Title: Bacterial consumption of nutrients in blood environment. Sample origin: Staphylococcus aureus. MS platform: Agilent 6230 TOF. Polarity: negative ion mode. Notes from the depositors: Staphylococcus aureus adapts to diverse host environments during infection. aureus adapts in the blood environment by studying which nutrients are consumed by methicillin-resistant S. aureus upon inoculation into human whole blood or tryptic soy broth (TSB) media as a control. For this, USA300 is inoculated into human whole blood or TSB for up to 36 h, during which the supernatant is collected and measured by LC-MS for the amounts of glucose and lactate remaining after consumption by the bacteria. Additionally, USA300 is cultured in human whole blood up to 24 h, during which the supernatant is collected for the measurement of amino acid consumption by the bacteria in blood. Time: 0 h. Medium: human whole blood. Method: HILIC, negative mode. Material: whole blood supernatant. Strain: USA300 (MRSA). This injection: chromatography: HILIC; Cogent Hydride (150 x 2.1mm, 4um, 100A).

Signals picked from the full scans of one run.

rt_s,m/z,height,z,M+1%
259,189.004,1.4e4,-,-
259,356.905,1.1e4,-,-
259,391.186,1.0e4,-,-
259,825.546,7.0e3,-,-
259,172.946,6.5e3,-,-
259,877.504,6.4e3,-,-
260,633.324,2.8e4,-,-
260,245.030,7.7e3,-,-
260,358.192,7.2e3,-,-
260,350.164,6.3e3,-,-
261,124.978,1.2e4,-,-
261,1021.574,1.2e4,-,-
261,962.530,1.1e4,-,-
261,133.921,9.0e3,-,-
261,366.167,8.2e3,-,-
261,375.182,7.8e3,-,-
261,437.205,6.2e3,-,-
262,138.018,1.4e4,-,-
262,885.524,8.4e3,-,-
262,171.061,8.2e3,-,-
262,887.532,7.9e3,-,-
262,202.101,7.3e3,-,-
262,379.157,7.0e3,-,-
262,350.169,6.6e3,-,-
262,912.516,6.2e3,-,-
263,327.157,9.0e3,-,-
264,819.543,1.8e4,-,-
264,634.328,1.1e4,-,-
264,952.504,8.8e3,1,51
264,411.158,6.4e3,-,-
264,552.266,6.3e3,-,-
265,894.545,2.8e4,1,52
265,328.045,2.5e4,-,-
265,886.525,1.2e4,-,-
265,256.940,1.1e4,-,-
265,174.979,9.9e3,-,-
266,378.213,8.7e3,-,-
267,151.050,2.1e4,-,-
267,1022.493,1.1e4,-,-
267,133.947,1.0e4,-,-
267,378.209,8.2e3,-,-
267,954.512,7.8e3,1,68
268,300.065,2.3e4,-,-
268,525.242,1.6e4,-,-
268,800.542,1.4e4,1,60
268,405.229,9.1e3,-,-
269,158.990,2.4e4,-,-
269,229.997,1.4e4,-,-
269,355.918,1.0e4,-,-
270,159.064,1.5e4,-,-
270,129.018,7.0e3,-,-
271,514.323,3.3e4,-,-
271,490.298,1.0e4,-,-
271,356.911,9.1e3,-,-
271,192.036,6.9e3,-,-
271,929.509,6.6e3,-,-
272,565.320,1.6e4,1,40
272,267.125,1.5e4,-,-
272,206.960,1.1e4,-,-
272,99.970,1.0e4,-,-
272,333.060,1.0e4,-,-
272,259.042,8.3e3,-,-
272,407.162,6.6e3,-,-
274,820.548,1.2e4,1,48
274,1037.988,1.1e4,-,-
275,870.546,4.2e4,-,-
275,860.517,1.9e4,1,59
275,854.574,1.3e4,-,-
275,327.152,1.2e4,-,-
275,88.004,9.5e3,-,-
275,219.004,7.6e3,-,-
275,338.919,6.3e3,-,-
276,145.975,4.0e4,-,-
276,187.008,1.9e4,-,-
276,938.532,1.6e4,-,-
276,928.505,1.2e4,-,-
276,313.161,9.9e3,-,-
276,456.230,6.7e3,-,-
276,268.903,6.2e3,-,-
277,273.951,2.6e4,-,-
277,442.211,9.6e3,-,-
277,460.328,9.3e3,-,-
277,1035.801,7.5e3,-,-
277,225.057,7.4e3,-,-
277,1023.501,7.3e3,1,59
277,776.542,6.8e3,-,-
277,996.492,6.7e3,1,59
277,850.495,6.5e3,-,-
277,503.159,6.2e3,-,-
278,254.961,2.2e4,-,-
278,871.550,2.0e4,1,50
278,276.928,1.9e4,-,-
278,294.927,1.5e4,-,-
278,90.129,1.0e4,-,-
278,1006.521,7.7e3,-,-
278,251.096,7.4e3,-,-
278,226.049,7.1e3,-,-
278,294.061,6.9e3,-,-
278,930.509,6.6e3,-,-
279,327.147,1.3e4,-,-
